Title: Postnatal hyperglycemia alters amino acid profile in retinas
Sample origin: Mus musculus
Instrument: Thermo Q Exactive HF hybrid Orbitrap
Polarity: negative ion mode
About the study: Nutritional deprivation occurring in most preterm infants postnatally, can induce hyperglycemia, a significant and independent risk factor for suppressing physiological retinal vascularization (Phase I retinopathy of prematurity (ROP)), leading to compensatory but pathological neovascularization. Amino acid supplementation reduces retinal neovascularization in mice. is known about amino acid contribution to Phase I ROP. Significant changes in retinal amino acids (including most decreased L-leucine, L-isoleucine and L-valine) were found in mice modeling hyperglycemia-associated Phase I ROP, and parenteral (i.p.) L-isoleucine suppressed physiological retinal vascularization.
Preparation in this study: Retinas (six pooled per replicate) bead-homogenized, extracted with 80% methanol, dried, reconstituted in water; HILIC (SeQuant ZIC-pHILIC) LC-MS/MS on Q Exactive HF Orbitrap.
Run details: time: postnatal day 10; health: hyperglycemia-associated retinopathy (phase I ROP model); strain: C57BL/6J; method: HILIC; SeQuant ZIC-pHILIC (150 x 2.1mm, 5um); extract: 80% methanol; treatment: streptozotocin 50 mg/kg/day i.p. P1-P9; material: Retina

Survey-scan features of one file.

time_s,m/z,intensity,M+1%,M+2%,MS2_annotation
683,543.042,5.2e5,-,-,
683,874.097,3.0e5,23,20,
683,106.980,1.7e5,-,-,
683,668.056,1.6e5,-,-,
684,125.003,6.6e5,-,-,
684,145.093,2.8e5,-,-,
684,124.081,2.7e5,-,-,
684,249.094,2.1e5,-,-,
686,123.981,2.1e6,2,5,
686,124.031,1.4e6,-,-,
686,270.076,1.1e6,7,5,
686,314.066,2.0e5,-,-,
688,145.061,3.7e7,5,1,
688,127.050,9.4e5,6,-,
688,195.050,4.8e5,7,-,
688,124.082,2.3e5,-,-,
688,146.058,2.3e5,-,-,
688,123.956,1.6e5,-,-,
690,163.999,2.2e5,-,-,
692,145.092,2.0e5,-,-,
693,124.031,8.4e5,-,-,
693,110.984,2.5e5,-,-,
695,286.060,1.0e6,8,4,
695,271.060,6.3e5,6,3,
695,124.031,5.6e5,-,-,
695,146.077,3.2e5,-,-,
696,123.980,3.2e5,-,-,
698,146.076,5.3e5,5,-,
698,174.080,4.4e5,9,-,
698,299.055,2.0e5,-,-,
698,432.087,1.7e5,-,-,
698,293.042,1.5e5,-,-,
700,106.040,5.7e5,-,-,
700,147.042,2.0e5,-,-,
700,103.058,1.5e5,11,-,
701,146.045,6.6e7,5,1,
701,128.034,2.8e6,5,-,
701,131.045,1.6e6,4,-,
701,152.058,1.1e6,-,-,
701,307.073,4.9e5,7,-,
701,168.027,4.8e5,7,-,
701,315.081,1.6e5,-,-,
703,329.111,1.3e6,11,-,
703,173.998,6.3e5,5,-,
705,174.040,7.5e7,7,1,
705,102.055,4.9e6,3,-,
705,130.050,1.9e6,4,-,
705,114.018,3.6e5,6,-,
705,175.037,2.2e5,-,-,
705,156.029,1.9e5,-,-,
706,244.059,9.3e6,6,1,
706,96.968,4.6e6,-,-,
706,182.058,3.1e6,4,1,
706,78.958,1.1e6,-,-,
706,95.961,5.7e5,-,-,
706,146.013,4.7e5,-,-,
706,152.011,3.3e5,-,-,
706,167.034,2.4e5,-,-,
708,122.984,4.9e5,-,-,
709,174.080,4.4e5,-,-,
710,132.001,1.8e5,-,-,
712,161.044,2.3e5,-,-,
713,160.060,1.4e6,5,1,
713,150.033,4.2e5,3,4,
713,315.096,3.3e5,11,-,
713,166.028,2.9e5,-,-,
713,132.056,2.8e5,-,-,
716,225.099,5.2e5,10,-,
716,154.011,3.3e5,5,-,
717,132.029,5.0e7,4,1,
717,88.039,2.8e6,2,-,
717,137.039,2.1e6,-,-,
717,115.002,4.9e5,3,-,
717,287.049,2.4e5,10,-,
719,175.024,8.7e5,-,-,
721,171.005,4.3e6,3,4,
721,74.023,2.6e6,1,-,
721,304.043,1.0e6,7,-,
722,229.011,1.2e6,5,1,
722,224.023,3.5e5,5,4,
723,214.048,6.4e6,5,1,
723,426.022,1.7e6,10,2,
723,132.002,2.2e5,-,-,
725,135.029,1.1e6,3,-,
725,207.014,3.7e5,7,4,
725,372.114,2.4e5,14,-,
725,456.066,2.1e5,18,-,
725,495.042,1.9e5,11,-,
726,104.034,2.9e6,2,4,
726,112.039,8.4e5,4,-,
726,190.017,6.8e5,-,-,
726,194.024,1.9e5,-,-,
728,115.043,2.1e5,-,-,
728,108.041,1.7e5,-,-,
729,323.028,5.7e6,9,2,
731,273.038,5.1e5,6,2,
731,647.065,2.1e5,22,5,
732,274.104,1.1e6,10,-,
733,606.075,2.7e6,16,3,
733,210.028,1.0e6,4,-,
735,302.533,4.0e5,4,-,
735,131.081,3.6e5,-,-,
736,117.018,3.3e6,4,1,
736,174.087,9.0e5,5,-,
739,147.029,5.6e6,5,1,
739,613.140,2.6e5,20,5,
740,168.990,2.5e5,-,-,
740,258.038,2.2e5,-,-,
740,134.046,2.0e5,5,-,
741,106.040,2.9e5,3,-,
747,347.039,4.4e5,9,-,
747,172.957,1.9e5,-,-,
752,106.040,2.9e5,-,-,
755,87.008,1.0e6,3,1,
755,145.013,4.7e5,5,-,
755,167.996,2.7e5,2,4,
757,101.023,2.5e5,4,-,
758,191.019,4.2e6,6,1,
758,129.018,2.0e6,4,1,
758,209.029,1.5e6,6,-,
758,111.008,2.8e5,4,-,
758,165.039,1.9e5,-,-,
758,161.993,1.6e5,-,-,
758,303.012,1.5e5,6,-,
761,239.034,6.7e5,5,4,
762,281.030,9.7e5,3,2,
762,383.047,2.2e5,15,-,
763,401.057,4.3e5,12,3,
763,419.068,3.4e5,12,3,
765,140.011,1.9e7,2,1,
765,96.951,1.7e5,-,-,
766,229.011,6.9e5,5,2,
766,103.002,2.5e5,-,-,
767,237.988,2.3e6,2,1,
767,307.007,6.5e5,7,2,
767,288.996,4.7e5,8,2,
767,326.988,2.6e5,6,-,
767,335.965,1.9e5,-,-,
767,96.986,1.8e5,-,-,
767,139.981,1.8e5,-,-,
770,322.044,1.1e6,9,2,
770,420.021,1.9e5,11,-,
771,78.958,5.8e6,-,-,
773,96.968,3.3e7,0,1,
773,194.946,1.1e7,0,1,
773,176.935,3.1e6,-,-,
774,292.923,3.0e6,1,2,
774,390.900,4.8e5,-,-,
775,259.022,1.0e6,6,-,
775,356.999,3.9e5,6,2,
775,334.879,2.4e5,5,-,
777,512.823,3.0e5,6,-,
777,414.846,2.1e5,-,-,
778,96.951,3.7e5,-,-,
780,96.986,2.7e5,-,-,
781,333.059,1.9e5,13,-,
783,133.013,4.8e7,4,1,
783,115.002,3.3e6,3,1,
783,168.990,3.2e5,5,-,
783,275.021,2.1e5,-,-,
784,230.990,6.0e5,4,2,
784,412.882,2.0e5,-,-,
785,132.986,4.3e5,-,-,
785,314.905,2.0e5,-,-,
788,216.928,2.3e5,-,-,
791,133.041,2.4e5,-,-,
792,445.053,5.4e5,11,3,
793,289.033,5.0e5,7,2,
795,505.988,2.3e5,12,3,
795,387.010,1.9e5,8,-,
797,106.040,3.2e5,-,-,
799,254.913,6.1e5,-,-,
801,96.959,5.5e5,-,-,
804,565.048,4.6e6,13,3,Uridine diphosphate glucose; C15H24N2O17P2 [M-H]-
804,402.995,1.3e6,8,2,
804,560.141,2.0e5,22,-,
806,314.018,4.8e5,7,5,
806,282.020,2.2e5,21,-,
806,299.015,1.6e5,7,-,
807,179.055,6.7e6,6,1,
807,207.014,4.5e6,6,1,
807,277.032,1.4e6,6,2,
807,395.064,5.9e5,14,3,
807,174.946,4.0e5,-,-,
809,135.029,9.1e6,4,1,
809,221.059,3.4e5,7,4,
809,272.000,2.3e5,7,5,
810,189.051,2.4e5,6,-,
813,404.014,2.0e5,12,-,
814,195.991,2.0e6,4,4,
814,152.001,4.6e5,3,3,
815,124.006,1.0e6,2,3,
817,362.050,8.3e6,11,1,
817,180.521,6.6e5,11,-,
817,460.027,4.3e5,-,-,
818,384.032,1.9e5,11,-,
822,500.083,2.1e5,19,4,
830,401.060,2.8e6,10,2,
830,285.072,7.8e5,10,-,
831,303.083,6.6e6,11,1,
831,151.037,4.5e5,10,-,
832,259.022,1.3e6,6,2,
832,275.088,5.5e5,9,1,
832,607.174,2.7e5,22,4,
832,563.113,2.0e5,18,6,
832,459.066,1.9e5,14,4,
836,425.080,3.8e5,13,8,
845,289.067,4.6e5,10,2,
847,535.084,2.7e5,34,-,
858,236.023,6.0e5,7,4,
861,106.040,2.0e5,-,-,
864,209.029,2.2e5,-,-,
864,205.035,1.5e5,7,-,
865,166.974,1.8e5,3,-,
871,611.145,3.5e6,23,7,
871,305.068,1.8e6,22,-,
872,88.987,1.3e6,2,1,
872,247.057,2.4e5,8,2,
874,261.072,3.2e5,9,-,
880,194.935,3.0e5,-,-,
880,270.925,1.5e5,-,-,
881,96.976,1.9e5,-,-,
884,442.017,4.5e5,11,2,
884,96.942,1.5e5,-,-,
887,97.958,2.4e5,-,-,
887,336.016,2.4e5,9,6,
888,195.926,3.1e5,-,-,
889,96.959,3.3e7,0,5,
889,194.926,2.2e7,0,9,
889,314.876,2.7e5,-,-,
890,129.018,5.4e5,4,-,
890,176.916,2.1e5,-,-,
892,173.008,2.0e6,6,1,
892,216.909,1.0e6,-,-,
893,118.941,4.3e5,-,-,
894,336.858,2.0e5,-,-,
896,174.936,4.3e5,-,-,
898,288.987,3.8e5,6,4,
898,194.935,2.0e5,-,-,
900,294.993,2.8e5,7,3,
902,338.988,1.7e5,6,-,
904,111.008,5.7e5,5,-,
905,191.019,1.6e7,7,1,
918,462.067,3.5e5,16,3,
919,230.529,4.0e5,14,-,
990,106.040,1.7e5,-,-,
997,172.957,5.8e5,-,-,
1002,162.959,1.7e5,-,-,
1014,191.019,3.8e6,6,1,
1019,663.114,2.3e5,24,7,
1019,418.039,1.6e5,14,4,
1021,320.062,2.0e7,12,2,
1021,302.051,3.0e6,11,1,
1021,159.526,1.2e6,10,-,
1021,342.044,6.9e5,11,2,
1021,641.132,5.9e5,23,7,
1021,240.051,5.1e5,9,-,
1021,216.051,3.0e5,9,1,
1021,110.024,2.5e5,4,-,
1021,111.008,1.9e5,7,-,
1025,364.026,2.2e5,11,-,
1033,194.905,1.5e5,-,-,
1041,116.927,1.9e5,-,-,
1045,106.040,2.7e5,5,-,
1055,131.081,2.2e5,5,-,
1102,106.040,1.5e5,4,-,
1149,185.090,1.6e5,6,-,
1151,145.097,3.1e6,6,-,
1151,153.111,2.4e5,-,-,
1155,238.891,1.7e5,-,-,
1156,106.040,1.9e5,-,-,
1164,318.858,2.1e5,-,-,
1186,96.959,2.1e5,-,-,
1200,172.957,8.1e5,-,-,
1208,174.107,1.6e5,6,-,
1210,173.103,2.7e6,0,-,
1210,195.085,3.2e5,-,-,
1211,183.112,5.5e5,-,-,
1211,131.081,2.3e5,5,-,
1325,90.970,3.4e5,-,-,
1331,156.942,1.5e5,-,-,
1469,101.003,1.8e5,-,-,
1472,100.984,1.6e7,0,1,
1472,162.959,1.3e7,-,-,
1472,228.931,7.9e6,2,1,
1472,188.938,6.8e6,2,1,
1472,166.956,5.9e6,2,1,
1472,122.966,5.5e6,1,1,
1472,144.974,5.3e6,-,-,
1472,184.967,4.3e6,2,-,
1472,334.896,2.0e6,3,3,
1472,400.867,1.6e6,5,2,
1472,272.921,9.5e5,4,-,
1472,96.987,7.1e5,-,-,
1472,347.885,5.4e5,7,-,
1472,440.860,3.4e5,5,-,
1472,356.904,3.2e5,8,-,
1472,312.914,2.8e5,3,-,
1472,250.939,2.5e5,4,-,
1472,506.832,2.4e5,9,5,
1472,440.886,1.9e5,7,5,
1472,378.886,1.9e5,-,-,
1472,484.850,1.7e5,10,4,
1473,294.903,2.8e6,3,1,
1473,80.011,1.8e6,2,-,
1473,268.924,1.0e6,2,1,
1473,206.949,9.8e5,3,1,
1473,367.882,4.2e5,8,-,
1473,145.982,3.4e5,3,-,
1473,612.797,2.3e5,-,-,
1473,101.988,1.6e5,-,-,
1475,140.977,1.1e6,-,-,
1475,124.000,3.4e5,-,-,
1480,824.726,1.6e5,11,-,
1493,416.842,1.5e5,4,5,
1495,244.905,2.3e5,3,6,
1498,204.912,5.2e5,3,7,
1505,182.930,6.0e5,3,1,
1505,138.940,4.7e5,-,-,
1513,220.886,1.1e6,-,-,
1519,116.981,1.7e5,-,-,
1522,260.905,1.7e6,3,2,
1522,276.853,2.7e5,-,-,
1522,360.862,2.6e5,7,-,
1523,116.958,1.6e7,1,7,
1523,95.984,3.6e6,2,-,
1523,320.843,1.8e5,-,-,
1524,177.930,6.5e5,-,-,
1526,236.860,9.0e6,2,20,
1526,139.974,8.5e6,-,-,
1526,198.904,6.9e6,2,14,
1526,154.914,2.2e6,-,-,
1526,336.817,1.9e6,3,26,
1526,72.968,1.6e6,-,-,
1526,298.861,1.5e6,4,20,
1526,292.827,1.1e6,2,28,
1526,398.817,7.3e5,4,28,
1526,262.903,2.2e5,6,-,
1526,116.935,1.7e5,-,-,
1527,160.948,1.3e7,2,7,
1527,436.773,6.6e5,5,35,
1527,141.972,5.9e5,-,-,
1527,374.773,5.2e5,5,34,
1527,216.915,4.4e5,3,15,
1527,156.912,3.0e5,-,-,
1527,254.871,2.3e5,-,-,
1527,498.774,1.9e5,-,-,
1527,536.730,1.8e5,12,44,
1528,119.000,3.8e5,-,-,
1529,97.983,2.3e5,-,-,
1529,140.978,2.3e5,-,-,
1570,204.912,2.1e5,3,8,
